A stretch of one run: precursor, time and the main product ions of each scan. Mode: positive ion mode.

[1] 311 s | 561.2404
81.0730 → 12
164.1141 → 9
165.1274 → 16
173.1185 → 9
187.0553 → 32
194.1137 → 10
227.1254 → 10
230.1023 → 10
235.1758 → 9
249.1087 → 12
251.1153 → 9
306.3084 → 10
314.1361 → 9
321.1592 → 14
336.6613 → 11
337.1055 → 10
341.1848 → 11
351.1953 → 12
353.2614 → 12
379.2598 → 11
399.2510 → 19
407.2754 → 10
409.2780 → 13
421.2547 → 10
422.2597 → 9
441.2043 → 19
453.1284 → 11
486.9849 → 10
499.1852 → 10
501.2240 → 31
501.2823 → 12
502.2193 → 11
530.8691 → 10
558.3284 → 10
559.3187 → 21
561.2396 → 100

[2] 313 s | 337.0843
136.9237 → 4
335.2183 → 100

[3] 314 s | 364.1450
99.0833 → 34
136.9180 → 25
151.1443 → 28
156.9264 → 45
166.0555 → 30
172.9451 → 36
178.0933 → 33
186.0886 → 30
189.0102 → 25
190.9509 → 100
202.1512 → 28
203.1444 → 33
225.1101 → 34
231.9795 → 31
246.1770 → 51
261.1001 → 33
271.1548 → 33
283.2045 → 24
302.1404 → 30
305.1752 → 30
319.1913 → 33
323.0872 → 33
341.1259 → 42
342.1249 → 36
359.1418 → 36
362.2385 → 34

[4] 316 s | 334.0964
105.0331 → 12
149.0594 → 100
150.0632 → 15
215.0220 → 4
334.0967 → 18

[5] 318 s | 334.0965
105.0335 → 13
149.0596 → 100
150.0631 → 14
197.0125 → 3
215.0232 → 5
334.0966 → 31

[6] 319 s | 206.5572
77.0380 → 11
105.0337 → 100
106.0315 → 7
106.0477 → 6
120.0787 → 3
148.0855 → 4
150.9832 → 7
155.0847 → 4
162.1055 → 5
165.1068 → 9
170.9925 → 5
178.9974 → 4
180.0113 → 4
190.0979 → 4
195.0425 → 6
197.0120 → 11
204.0217 → 5
204.0542 → 4

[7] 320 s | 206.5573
83.0596 → 4
95.0511 → 6
105.0129 → 7
105.0339 → 100
123.1176 → 3
165.1134 → 4
168.9971 → 6
179.0005 → 24
195.0499 → 46
197.0090 → 20
199.9474 → 4
202.0087 → 4
204.0553 → 16
205.0527 → 4

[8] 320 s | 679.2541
337.1031 → 58
338.1073 → 10
361.2296 → 9
362.2370 → 6
365.1365 → 100
366.1385 → 18
677.4414 → 7

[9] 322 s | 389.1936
105.0378 → 4
119.0848 → 4
137.0636 → 6
138.0986 → 6
153.0565 → 4
157.0969 → 4
171.0618 → 4
172.9466 → 4
179.0004 → 3
207.1325 → 3
215.0228 → 5
217.1057 → 3
227.1609 → 5
233.0750 → 27
234.0883 → 5
245.1378 → 4
273.9577 → 3
285.0599 → 3
293.2223 → 4
303.1426 → 3
324.0361 → 3
324.1325 → 4
325.0116 → 3
338.1189 → 6
341.1871 → 8
360.0032 → 3
372.2542 → 5
374.2490 → 4
387.1766 → 4
387.2102 → 11
387.2676 → 13
389.1956 → 100

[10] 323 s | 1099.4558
145.1017 → 7
167.0888 → 9
169.1030 → 6
183.1192 → 6
191.0856 → 4
193.1032 → 5
198.1333 → 5
221.1210 → 5
233.1277 → 4
245.1333 → 5
290.0270 → 4
300.1829 → 3
337.1063 → 6
338.1058 → 4
359.2020 → 7
478.2755 → 6
479.2889 → 3
559.2723 → 6
583.7785 → 4
619.2752 → 3
679.3129 → 5
715.4535 → 3
739.3275 → 7
782.9041 → 4
786.9879 → 3
799.3599 → 9
860.3690 → 5
919.4182 → 9
920.4069 → 3
979.4200 → 19
980.4116 → 5
1039.4442 → 19
1040.4369 → 12
1041.4135 → 4
1055.0302 → 4
1099.4617 → 100

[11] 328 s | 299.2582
83.0844 → 19
85.1026 → 11
93.0696 → 17
95.0877 → 22
97.1027 → 23
107.0875 → 10
111.1165 → 27
117.0635 → 9
121.0995 → 21
123.1204 → 20
125.1263 → 16
133.0979 → 18
135.1081 → 13
139.1077 → 13
139.1486 → 17
141.0421 → 10
141.1254 → 25
149.1470 → 12
150.1383 → 12
153.1326 → 18
157.1221 → 11
186.0909 → 12
193.1564 → 19
195.1399 → 11
245.2268 → 19
247.1578 → 12
253.2483 → 11
254.2591 → 11
263.2419 → 14
278.1500 → 11
280.2110 → 11
281.2437 → 30
282.2508 → 18
282.2857 → 9
283.1871 → 17
299.2539 → 100

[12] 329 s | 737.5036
107.0868 → 2
134.1021 → 2
175.0969 → 2
201.1250 → 2
204.0586 → 2
226.1122 → 2
282.0979 → 2
295.1913 → 2
301.1172 → 2
330.8960 → 2
335.1612 → 3
337.1145 → 3
338.9828 → 2
340.2394 → 2
348.1775 → 3
353.1374 → 3
353.1914 → 2
360.2168 → 2
420.1905 → 2
436.2245 → 2
452.0557 → 2
483.2514 → 2
491.1310 → 3
495.0379 → 2
509.2763 → 3
529.1415 → 2
553.2120 → 2
561.2686 → 2
683.2239 → 2
721.4270 → 3
727.3984 → 2
733.3151 → 3
734.3115 → 5
735.4323 → 2
735.4880 → 3
737.5079 → 100

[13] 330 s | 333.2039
79.0367 → 4
89.0574 → 4
105.0362 → 13
118.0658 → 3
121.0318 → 5
133.0912 → 6
140.0996 → 4
149.0589 → 100
150.0583 → 8
155.0827 → 4
163.0771 → 5
166.0497 → 3
180.9091 → 6
197.0148 → 5
204.0655 → 3
219.0485 → 4
240.2745 → 9
250.0219 → 7
252.0840 → 8
264.7195 → 4
285.1862 → 5
287.1221 → 5
288.1185 → 3
297.6929 → 4
309.8769 → 4
310.2093 → 7
313.1450 → 4
313.2055 → 4
315.2011 → 7
331.1113 → 5
331.1568 → 4
331.2028 → 9
331.3114 → 5
333.2016 → 84

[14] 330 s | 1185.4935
151.0754 → 3
152.0653 → 3
168.0984 → 3
171.1067 → 3
181.0828 → 3
195.0902 → 3
204.0984 → 3
219.1155 → 3
245.1524 → 3
279.1713 → 3
283.0598 → 3
337.1024 → 3
371.1980 → 3
372.9621 → 3
374.9227 → 3
443.2643 → 6
566.3513 → 3
662.3760 → 3
665.3726 → 4
680.9110 → 3
825.3604 → 3
885.3927 → 7
886.4106 → 3
945.4029 → 4
945.4438 → 4
946.3952 → 3
1003.9616 → 3
1005.4359 → 7
1006.4441 → 7
1065.4318 → 9
1066.4735 → 7
1125.4493 → 8
1126.3466 → 3
1126.4856 → 8
1128.4755 → 3
1185.4940 → 100

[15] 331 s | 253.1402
109.0656 → 4
135.1196 → 4
137.0936 → 3
151.1116 → 4
187.0639 → 3
236.1553 → 4
249.0545 → 3
253.1407 → 100

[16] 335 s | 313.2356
105.0339 → 8
149.0593 → 100
159.1135 → 3
293.2139 → 6
295.2360 → 7
313.2343 → 84

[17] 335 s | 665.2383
337.1049 → 48
338.1044 → 8
351.1208 → 100
352.1200 → 17
353.1198 → 6

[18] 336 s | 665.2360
337.1046 → 72
338.1101 → 19
351.1218 → 100
352.1232 → 29
353.1252 → 4
663.3278 → 3

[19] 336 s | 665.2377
335.1248 → 4
337.1052 → 89
338.1073 → 17
339.1048 → 3
351.1194 → 100
352.1272 → 21
663.3356 → 4

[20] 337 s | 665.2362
337.1052 → 64
338.1086 → 15
339.1168 → 4
351.1196 → 100
352.1252 → 18
663.4221 → 8

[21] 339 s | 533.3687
95.0866 → 3
104.9923 → 3
127.1132 → 3
149.0593 → 20
153.0816 → 2
154.9441 → 2
161.0602 → 3
169.1298 → 3
177.0484 → 3
177.1102 → 2
197.1091 → 4
227.1106 → 3
253.2032 → 3
267.1252 → 3
289.1312 → 5
307.1223 → 15
308.1305 → 5
309.7644 → 4
337.1051 → 6
338.1070 → 4
351.1527 → 3
379.9695 → 2
417.0730 → 5
446.1157 → 2
454.9094 → 3
457.3134 → 2
469.0847 → 3
470.0537 → 3
495.2210 → 3
501.3277 → 3
512.2223 → 3
516.3709 → 2
530.2572 → 3
531.3146 → 6
531.3588 → 11
533.3671 → 100

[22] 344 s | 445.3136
96.0902 → 4
99.0438 → 2
161.1287 → 2
186.0737 → 3
210.1218 → 2
213.1100 → 3
235.2049 → 2
270.1443 → 2
271.2008 → 3
277.1465 → 3
289.1800 → 2
300.2014 → 3
301.0705 → 2
319.0658 → 2
383.0849 → 2
405.1374 → 3
407.3043 → 2
425.3043 → 3
440.1519 → 2
443.2468 → 2
443.2713 → 5
443.3002 → 5
445.3136 → 100

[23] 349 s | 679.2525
337.1050 → 100
338.1079 → 18
339.1110 → 3
365.1348 → 51
366.1397 → 13

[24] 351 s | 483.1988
78.9673 → 5
84.0888 → 6
105.0347 → 5
111.0801 → 5
125.0893 → 7
155.0060 → 5
185.9829 → 6
189.1142 → 8
199.1491 → 6
220.1691 → 8
233.0738 → 5
234.1557 → 8
243.1509 → 8
262.1165 → 5
275.2033 → 5
291.1617 → 6
309.2778 → 6
311.2642 → 5
337.1024 → 6
339.2859 → 23
340.2891 → 7
365.1421 → 14
385.1849 → 5
387.1140 → 5
427.1007 → 9
437.1817 → 5
447.3004 → 6
463.3099 → 5
464.3085 → 5
466.3574 → 6
472.8128 → 6
480.2621 → 6
480.3018 → 26
481.2259 → 18
481.3491 → 5
483.1962 → 100

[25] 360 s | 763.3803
321.1436 → 7
365.1360 → 34
366.1375 → 7
419.1840 → 5
421.2327 → 100
422.2334 → 20
423.0915 → 4
423.2349 → 3
435.0843 → 3

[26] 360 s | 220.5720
77.0415 → 4
95.0478 → 5
105.0131 → 5
105.0344 → 100
106.0374 → 14
119.0863 → 4
125.0493 → 5
134.9901 → 6
150.9822 → 18
163.0741 → 36
165.0859 → 4
178.1190 → 5
178.9796 → 4
179.0048 → 4
191.0453 → 6
197.0133 → 22
201.0967 → 10
209.0196 → 6
209.0656 → 49
210.0681 → 7
215.0209 → 25
215.0762 → 6
218.0652 → 11

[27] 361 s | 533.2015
105.0341 → 11
163.0755 → 13
197.0107 → 4
301.1075 → 4
319.0492 → 3
362.1282 → 100
363.1309 → 12
399.1128 → 7
503.1401 → 13
504.1430 → 4
521.1479 → 4

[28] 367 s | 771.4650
85.1007 → 1
87.0444 → 1
89.0602 → 6
121.0631 → 1
127.1539 → 1
131.0724 → 1
133.0852 → 5
144.0771 → 2
149.0975 → 1
165.0897 → 1
166.0914 → 1
177.1128 → 3
199.0959 → 1
199.1244 → 1
209.1179 → 1
221.1385 → 2
243.1445 → 1
247.2066 → 4
265.1636 → 1
291.2322 → 2
315.1773 → 1
363.1816 → 1
407.2023 → 1
419.2252 → 1
451.2319 → 2
463.2564 → 1
639.3566 → 1
655.3467 → 1
728.4081 → 3
728.9095 → 2
760.4810 → 1
760.9730 → 1
768.4529 → 1
768.9863 → 22
769.4888 → 22
771.4638 → 100

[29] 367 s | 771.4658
85.1017 → 1
89.0597 → 3
133.0856 → 5
144.0751 → 1
166.0900 → 1
177.1120 → 3
199.0945 → 1
210.1196 → 1
221.1354 → 1
243.1486 → 1
247.2058 → 3
265.1619 → 1
287.1464 → 1
291.2335 → 3
292.2377 → 1
363.1775 → 1
407.2079 → 2
419.2231 → 1
451.2277 → 1
495.2566 → 1
595.3261 → 1
639.3618 → 1
728.4112 → 2
760.4730 → 1
760.9725 → 2
768.9860 → 24
769.3840 → 1
769.4866 → 19
771.4626 → 100

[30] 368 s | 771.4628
87.0447 → 1
89.0593 → 3
133.0857 → 5
144.0772 → 1
165.0921 → 1
166.0916 → 1
177.1119 → 4
199.1241 → 1
221.1405 → 1
247.2065 → 3
309.1917 → 1
375.1917 → 1
407.2071 → 1
495.2563 → 1
551.3158 → 1
595.3304 → 1
639.3532 → 1
705.4270 → 2
705.9171 → 1
728.4041 → 1
760.4786 → 2
760.9758 → 2
768.4551 → 1
768.9854 → 24
769.3981 → 2
769.4864 → 30
771.4614 → 100

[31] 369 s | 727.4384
85.1005 → 1
87.0425 → 1
89.0599 → 4
133.0849 → 3
144.0784 → 1
177.1105 → 2
221.1367 → 1
243.1236 → 1
247.2059 → 2
265.1635 → 2
287.1466 → 1
291.2334 → 2
331.1757 → 1
407.2001 → 1
419.2289 → 1
451.2307 → 1
452.2415 → 1
495.2587 → 1
552.3074 → 1
595.3264 → 1
611.3281 → 1
684.3825 → 1
716.4482 → 3
716.9479 → 2
717.4551 → 1
724.9606 → 24
725.4611 → 17
727.4370 → 100

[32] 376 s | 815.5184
89.0601 → 1
161.1003 → 1
171.0658 → 1
208.1187 → 1
225.1202 → 1
230.1141 → 1
243.1190 → 1
257.1683 → 1
287.1458 → 1
317.2447 → 1
331.1806 → 1
369.1853 → 1
375.1953 → 1
391.1898 → 1
451.2335 → 1
479.2406 → 2
495.2617 → 1
551.2961 → 1
556.3265 → 1
567.3128 → 1
584.3177 → 1
607.2582 → 1
639.3840 → 1
729.4091 → 4
778.4623 → 2
778.9646 → 1
811.5060 → 1
811.5711 → 3
811.9995 → 1
812.0351 → 1
812.5119 → 1
812.5576 → 1
813.4181 → 1
813.5153 → 3
813.5685 → 1
815.5146 → 100

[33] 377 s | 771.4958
133.0843 → 2
165.0657 → 1
199.0862 → 1
219.1244 → 1
227.1268 → 2
233.0604 → 1
269.1369 → 1
305.2485 → 1
320.6852 → 1
331.1800 → 1
341.2001 → 2
347.1647 → 2
348.1748 → 1
393.2148 → 1
523.2494 → 1
523.2808 → 1
560.4201 → 1
646.7567 → 1
653.3021 → 1
676.4091 → 1
685.3749 → 5
703.2301 → 1
707.5005 → 1
734.3984 → 1
734.4595 → 2
734.9514 → 4
735.4438 → 2
745.4483 → 1
752.8335 → 1
753.4027 → 1
767.5236 → 1
768.4585 → 1
768.5269 → 3
769.3315 → 1
769.4894 → 3
771.4871 → 100

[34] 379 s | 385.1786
99.0460 → 2
111.0817 → 2
117.0946 → 3
131.0820 → 2
148.9895 → 2
162.1325 → 2
167.1770 → 2
199.1111 → 2
235.0901 → 2
256.0943 → 2
315.1827 → 2
342.0822 → 2
342.2144 → 3
343.9970 → 2
360.2399 → 2
361.2238 → 2
362.1389 → 2
368.2689 → 2
377.3200 → 2
385.1769 → 100

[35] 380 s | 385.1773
85.1056 → 2
101.0616 → 3
155.1048 → 1
211.2089 → 1
234.0418 → 2
241.1564 → 2
267.0923 → 1
272.0413 → 2
292.9791 → 3
295.0703 → 1
315.1900 → 1
339.1770 → 2
345.2334 → 1
367.2328 → 2
385.1776 → 100

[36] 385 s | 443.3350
85.0998 → 1
89.0609 → 1
90.0673 → 1
119.0847 → 1
127.0804 → 1
133.1081 → 1
142.9498 → 1
148.1691 → 1
188.1011 → 1
232.1333 → 1
247.2155 → 1
257.1921 → 1
269.1335 → 1
274.2047 → 1
338.3920 → 1
341.0132 → 1
345.2177 → 1
351.2109 → 1
365.4000 → 1
375.1937 → 1
376.3290 → 1
385.1736 → 1
388.1585 → 1
440.2371 → 1
441.3184 → 11
441.6586 → 1
443.3344 → 100

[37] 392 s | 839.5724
89.0602 → 1
133.0847 → 1
835.6104 → 2
836.6364 → 2
837.6227 → 1
839.5717 → 100

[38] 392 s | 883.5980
89.0579 → 1
879.6434 → 3
880.6104 → 1
880.6521 → 2
881.6567 → 1
883.5988 → 100

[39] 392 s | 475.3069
89.0602 → 7
113.1324 → 1
133.0826 → 2
144.0772 → 2
155.1009 → 1
166.0876 → 2
167.0991 → 1
177.1119 → 4
183.2113 → 1
188.0980 → 1
209.0294 → 1
210.1176 → 2
232.1330 → 1
254.1439 → 3
279.2047 → 1
309.1858 → 1
347.1761 → 1
373.2150 → 4
373.7115 → 2
463.2454 → 1
464.3123 → 3
464.8165 → 3
472.8208 → 2
473.3455 → 24
473.4196 → 1
475.3069 → 100

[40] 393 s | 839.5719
133.0865 → 1
835.6163 → 3
836.6227 → 1
837.6259 → 1
839.5711 → 100

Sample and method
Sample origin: Homo sapiens
Mass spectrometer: maXis
Study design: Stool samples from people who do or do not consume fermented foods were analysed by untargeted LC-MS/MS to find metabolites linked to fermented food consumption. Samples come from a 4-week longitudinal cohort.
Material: feces
Title: Danone fermentation study
